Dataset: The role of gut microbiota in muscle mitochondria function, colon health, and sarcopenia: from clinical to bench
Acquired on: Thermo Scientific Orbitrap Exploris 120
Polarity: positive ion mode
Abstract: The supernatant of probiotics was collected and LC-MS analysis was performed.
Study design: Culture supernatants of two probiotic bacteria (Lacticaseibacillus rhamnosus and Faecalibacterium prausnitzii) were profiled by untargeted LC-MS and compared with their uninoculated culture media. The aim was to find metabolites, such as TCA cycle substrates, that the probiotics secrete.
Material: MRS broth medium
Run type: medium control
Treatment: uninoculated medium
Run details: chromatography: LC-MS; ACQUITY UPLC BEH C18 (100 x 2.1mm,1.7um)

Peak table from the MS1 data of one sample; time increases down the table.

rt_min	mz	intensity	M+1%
4.50	764.9	3.3e6	-
4.50	521.8	2.6e6	-
4.50	638.3	2.3e6	-
4.50	422.7	1.6e6	-
4.50	846.9	1.6e6	-
4.50	847.4	1.4e6	-
4.50	522.3	1.4e6	-
4.50	931.4	1.2e6	-
4.50	466.2	1.2e6	-
4.50	719.3	9.4e5	45
4.50	437.2	8.5e5	-
4.50	420.2	8.2e5	-
4.50	648.3	8.1e5	-
4.50	855.4	7.4e5	-
4.50	855.9	6.5e5	-
4.50	1122.5	6.4e5	43
4.50	452.2	6.1e5	-
4.51	764.4	4.5e6	40
4.51	712.3	4.4e6	30
4.51	390.7	3.9e6	-
4.51	712.8	3.3e6	17
4.51	588.3	2.6e6	28
4.51	574.3	2.0e6	-
4.51	798.9	1.7e6	34
4.51	438.2	1.6e6	-
4.51	799.4	1.5e6	-
4.51	451.2	1.1e6	-
4.51	618.3	1.1e6	-
4.51	361.7	1.0e6	-
4.51	675.3	8.5e5	34
4.51	347.2	7.6e5	-
4.51	456.2	7.3e5	-
4.51	629.8	6.7e5	-
4.51	446.2	6.3e5	-
4.51	566.3	6.0e5	-
4.51	233.1	5.7e5	-
4.52	549.8	6.8e6	-
4.52	803.4	4.1e6	42
4.52	550.3	4.1e6	-
4.52	396.2	2.4e6	-
4.52	279.1	2.1e6	-
4.52	624.3	1.8e6	35
4.52	444.2	1.8e6	14
4.52	559.3	1.1e6	-
4.52	559.8	7.9e5	-
4.52	441.7	7.6e5	-
4.52	674.8	7.1e5	-
4.52	941.5	7.0e5	40
4.52	686.3	6.9e5	-
4.52	509.2	6.3e5	-
4.52	779.4	5.9e5	-
4.52	743.9	5.7e5	42
4.52	744.4	5.5e5	32
4.52	747.9	5.4e5	-
4.53	391.7	4.3e6	-
4.53	244.2	3.2e6	13
4.53	728.3	2.8e6	35
4.53	542.3	2.5e6	29
4.53	668.8	2.1e6	-
4.53	728.8	1.9e6	22
4.53	626.8	1.3e6	-
4.53	781.4	1.3e6	45
4.53	465.1	1.2e6	-
4.53	844.4	1.1e6	-
4.53	871.9	8.7e5	54
4.53	627.3	8.2e5	-
4.53	816.9	7.8e5	-
4.53	625.8	7.1e5	-
4.53	941.0	6.8e5	52
4.53	669.1	5.5e5	-
4.53	888.4	5.3e5	38
4.53	450.2	5.3e5	-
4.55	658.8	5.6e6	30
4.55	659.3	3.9e6	12
4.55	759.9	1.8e6	39
4.55	526.3	1.7e6	28
4.55	438.7	1.5e6	-
4.55	816.4	1.5e6	32
4.55	760.4	1.2e6	-
4.55	638.8	1.2e6	-
4.55	301.2	9.0e5	-
4.55	872.4	8.3e5	24
4.55	700.8	6.4e5	-
4.55	856.4	5.7e5	-
4.56	790.4	1.7e6	48
4.56	605.0	1.0e6	-
4.56	718.3	7.4e5	-
4.56	591.3	7.0e5	-
4.56	290.1	6.2e5	-
4.57	533.3	8.2e6	-
4.57	499.7	3.0e6	13
4.57	507.0	2.7e6	7
4.57	423.2	2.2e6	-
4.57	476.2	1.9e6	-
4.57	845.4	1.4e6	32
4.57	447.0	1.4e6	-
4.57	500.2	1.4e6	-
4.57	845.9	1.2e6	-
4.57	691.3	1.1e6	-
4.57	570.3	1.1e6	31
4.57	602.8	1.0e6	43
4.57	140.0	8.1e5	-
4.57	831.4	8.0e5	76
4.57	285.7	7.6e5	-
4.57	431.0	5.8e5	-
4.57	475.3	5.7e5	-
4.57	817.0	5.7e5	36
4.57	544.9	5.5e5	-
4.57	422.2	5.4e5	-
4.58	634.8	8.0e6	-
4.58	392.2	3.6e6	-
4.58	613.8	2.9e6	25
4.58	498.7	2.7e6	-
4.58	630.8	2.3e6	-
4.58	614.3	1.8e6	22
4.58	631.3	1.5e6	-
4.58	392.7	1.2e6	-
4.58	499.2	1.1e6	-
4.58	306.2	1.0e6	-
4.58	691.8	7.5e5	-
4.58	558.8	5.8e5	-
4.59	426.7	7.8e6	11
4.59	184.1	4.6e6	-
4.59	783.4	3.3e6	38
4.59	427.2	3.1e6	-
4.59	436.2	1.9e6	-
4.59	314.7	1.7e6	-
4.59	628.3	1.4e6	-
4.59	669.3	1.4e6	-
4.59	669.8	1.0e6	-
4.59	448.2	9.4e5	-
4.59	547.8	9.4e5	-
4.59	736.3	8.9e5	40
4.59	806.4	8.4e5	44
4.59	548.3	6.8e5	-
4.60	903.4	6.5e6	64
4.60	903.9	6.3e6	24
4.60	532.3	2.8e6	-
4.60	315.7	9.2e5	-
4.60	852.4	9.0e5	-
4.60	914.4	8.8e5	47
4.60	505.7	8.1e5	-
4.60	824.4	8.0e5	60
4.60	914.9	7.0e5	-
4.60	540.8	6.7e5	-
4.60	777.4	6.7e5	-
4.60	824.9	6.1e5	-
4.60	821.9	5.7e5	72
4.60	869.9	5.7e5	-
4.60	506.2	5.6e5	-
4.61	419.2	5.6e6	-
4.61	472.2	2.5e6	-
4.61	943.4	1.8e6	45
4.61	742.9	1.5e6	-
4.61	472.7	1.4e6	-
4.61	785.8	1.3e6	27
4.61	837.4	1.0e6	-
4.61	471.2	1.0e6	-
4.61	646.3	1.0e6	-
4.61	836.4	9.1e5	-
4.61	743.4	8.9e5	-
4.61	786.3	8.8e5	33
4.61	600.3	8.5e5	24
4.61	646.8	8.4e5	-
4.61	836.9	7.7e5	47
4.61	870.4	6.8e5	-
4.61	822.4	6.1e5	-
4.61	542.8	6.0e5	-
4.62	911.4	6.4e6	51
4.62	911.9	5.6e6	26
4.62	919.9	2.6e6	49
4.62	920.4	2.3e6	23
4.62	675.3	2.3e6	32
4.62	451.7	2.3e6	-
4.62	840.9	2.2e6	48
4.62	704.3	2.1e6	40
4.62	841.4	2.0e6	21
4.62	675.8	2.0e6	17
4.62	922.4	1.5e6	51
4.62	731.8	1.3e6	47
4.62	922.9	1.2e6	-
4.62	732.3	1.1e6	-
4.62	517.2	1.1e6	-
4.62	719.3	1.0e6	51
4.62	452.2	9.0e5	-
4.63	718.8	1.5e6	-
4.63	266.2	1.1e6	-
4.63	750.3	9.0e5	-
4.63	942.8	8.8e5	49
4.63	513.7	8.6e5	-
4.63	579.8	8.3e5	-
4.63	580.3	6.0e5	-
4.64	657.3	3.8e6	35
4.64	683.8	2.4e6	27
4.64	507.7	2.2e6	26
4.64	333.2	1.9e6	-
4.64	684.3	1.7e6	24
4.64	473.2	1.6e6	-
4.64	1014.5	8.3e5	63
4.64	473.7	8.2e5	-
4.64	477.3	5.7e5	-
4.66	945.5	2.5e6	49
4.66	879.4	2.3e6	-
4.66	750.9	2.3e6	41
4.66	878.9	2.0e6	64
4.66	751.4	1.9e6	15
4.66	508.3	1.4e6	21
4.66	613.3	1.2e6	-
4.66	756.8	9.8e5	-
4.66	847.9	9.6e5	45
4.66	848.4	9.2e5	34
4.66	756.3	8.6e5	61
4.66	1027.0	8.2e5	41
4.66	813.4	7.4e5	83
4.66	1026.5	7.1e5	63
4.66	635.7	6.4e5	-
4.66	853.9	5.3e5	-
4.66	610.8	5.3e5	-
4.67	590.3	5.8e6	-
4.67	483.2	5.7e6	14
4.67	303.2	3.0e6	14
4.67	411.2	2.7e6	13
4.67	483.7	2.5e6	-
4.67	436.2	2.5e6	16
4.67	203.1	2.1e6	10
4.67	951.4	1.8e6	37
4.67	950.9	1.6e6	56
4.67	436.7	1.2e6	-
4.67	411.7	1.2e6	-
4.67	456.2	9.1e5	-
4.67	872.4	8.6e5	75
4.67	1022.0	8.2e5	63
4.67	1022.5	8.2e5	40
4.67	814.1	7.2e5	-
4.67	687.3	7.2e5	-
4.67	959.9	7.0e5	49
4.67	727.3	7.0e5	-
4.67	1108.5	6.6e5	35
4.67	1108.0	6.3e5	77
4.67	871.4	6.1e5	-
4.67	764.8	6.0e5	68
4.67	765.3	5.6e5	-
4.68	994.5	2.7e6	20
4.68	819.4	2.5e6	11
4.68	994.8	2.2e6	-
4.68	819.1	2.0e6	37
4.68	994.2	1.9e6	76
4.68	791.4	1.8e6	49
4.68	819.7	1.7e6	-
4.68	791.9	1.4e6	-
4.68	1054.0	1.3e6	-
4.68	687.0	1.3e6	-
4.68	686.7	1.2e6	32
4.68	1053.5	1.2e6	63
4.68	691.8	1.0e6	32
4.68	1048.5	8.1e5	-
4.68	692.3	7.7e5	-
4.68	921.9	7.4e5	-
4.68	960.4	6.0e5	-
4.69	880.4	5.1e6	47
4.69	880.9	4.0e6	-
4.69	564.3	2.4e6	20
4.69	564.8	1.3e6	-
4.69	1103.5	8.8e5	83
4.69	1104.0	8.0e5	-
4.69	748.8	6.5e5	-
4.70	961.4	1.8e6	48
4.70	961.9	1.5e6	-
4.70	568.9	1.1e6	18
4.70	852.9	1.0e6	-
4.70	1032.5	6.6e5	-
4.70	537.3	5.4e5	-
4.71	730.3	5.9e6	10
4.71	730.0	5.2e6	25
4.71	823.4	3.7e6	41
4.71	730.7	3.5e6	-
4.71	823.9	3.0e6	23
4.71	561.8	2.6e6	-
4.71	517.3	1.9e6	24
4.71	562.3	1.6e6	-
4.71	569.3	1.0e6	21
4.71	259.2	9.7e5	-
4.71	549.2	9.5e5	-
4.71	853.4	8.8e5	-
4.71	473.7	7.6e5	-
4.71	1095.0	7.3e5	-
4.71	1032.0	7.2e5	58
4.71	549.6	7.1e5	-
4.71	1094.5	6.5e5	96
4.71	679.8	6.2e5	-
4.71	680.3	5.5e5	-
4.71	427.2	5.4e5	-
4.72	784.4	2.3e6	19
4.72	784.0	1.9e6	-
4.72	784.7	1.6e6	-
4.72	464.7	9.1e5	-
4.72	829.4	5.7e5	-
4.72	514.7	5.4e5	-
4.73	670.8	3.9e6	26
4.73	671.3	2.4e6	20
4.73	340.2	1.5e6	-
4.73	504.2	1.2e6	17
4.73	869.4	9.2e5	-
4.73	868.9	7.7e5	43
4.73	596.3	7.6e5	-
4.73	545.8	7.3e5	-
4.73	504.8	6.8e5	-
4.73	679.4	6.2e5	-
4.73	585.2	5.6e5	45
4.74	747.9	4.8e6	28
4.74	748.4	3.8e6	12
4.74	133.1	1.8e6	-
4.74	291.2	8.5e5	-
4.74	546.3	6.1e5	-
4.76	638.3	1.7e6	24
4.76	653.0	1.3e6	-
4.76	427.7	1.2e6	-
4.76	709.4	1.1e6	-
4.76	638.8	9.6e5	-
4.76	369.7	9.0e5	-
4.76	709.9	8.4e5	-
4.76	759.7	7.5e5	-
4.76	738.4	6.8e5	-
4.76	428.2	6.6e5	-
4.76	954.4	5.4e5	-
4.77	442.7	1.5e6	-
4.77	652.6	1.1e6	-
4.77	674.8	1.1e6	-
4.77	760.8	9.0e5	30
4.77	678.3	8.1e5	-
4.77	677.8	7.8e5	-
4.77	515.3	7.2e5	-
4.77	443.2	7.1e5	-
4.77	653.3	6.7e5	-
4.77	675.3	6.7e5	-
4.77	761.4	5.8e5	-
4.77	1062.5	5.7e5	-
4.77	1062.2	5.4e5	-
4.77	790.4	5.4e5	-
4.78	896.4	1.1e6	52
4.78	896.9	1.1e6	30
4.78	706.7	1.0e6	-
4.78	707.0	8.8e5	-
4.78	543.6	8.5e5	-
4.78	873.3	7.3e5	-
4.78	707.3	7.2e5	-
4.78	865.8	6.2e5	-
4.78	508.2	5.4e5	-
4.79	713.9	1.4e6	32
4.79	163.1	1.3e6	-
4.79	714.4	1.0e6	-
4.79	865.1	8.3e5	-
4.79	865.4	7.9e5	22
4.80	158.1	3.6e6	7
4.80	116.1	2.6e6	6
4.80	806.1	1.6e6	-
4.80	224.1	1.5e6	-
4.80	523.3	1.3e6	24
4.80	805.7	1.2e6	33
4.80	604.8	1.1e6	-
4.80	806.4	9.4e5	-
4.80	904.9	9.4e5	-
4.80	535.3	8.9e5	-
4.80	254.1	8.8e5	-
4.80	605.0	8.4e5	-
4.80	604.5	7.4e5	36
4.80	292.2	6.5e5	-
4.80	872.9	6.2e5	-
4.80	409.2	6.1e5	-
4.80	284.2	5.7e5	-
4.81	349.2	5.4e6	12
4.81	811.4	2.7e6	-
4.81	157.1	1.4e6	-
4.81	197.1	1.0e6	-
4.81	904.4	9.0e5	-
4.82	811.1	2.2e6	46
4.82	608.8	1.7e6	-
4.82	811.7	1.7e6	-
4.82	608.6	1.4e6	-
4.82	609.1	1.4e6	-
4.82	245.1	6.9e5	-
4.82	550.3	6.6e5	-
4.82	621.3	5.3e5	-
4.83	816.7	1.5e6	13
4.83	612.8	1.2e6	-
4.83	816.4	9.4e5	-
4.83	613.1	8.3e5	-
4.83	817.1	7.3e5	27
4.83	612.6	6.2e5	-
4.84	447.9	1.1e6	-
4.84	612.3	1.1e6	58
4.84	328.2	1.1e6	-
4.84	448.2	8.5e5	-
4.84	239.1	6.2e5	-
4.86	252.1	2.4e6	13
4.87	169.1	5.3e5	-
4.88	84.1	3.9e6	7
4.88	129.1	1.5e6	-
4.88	314.2	1.2e6	-
4.88	462.6	5.7e5	-
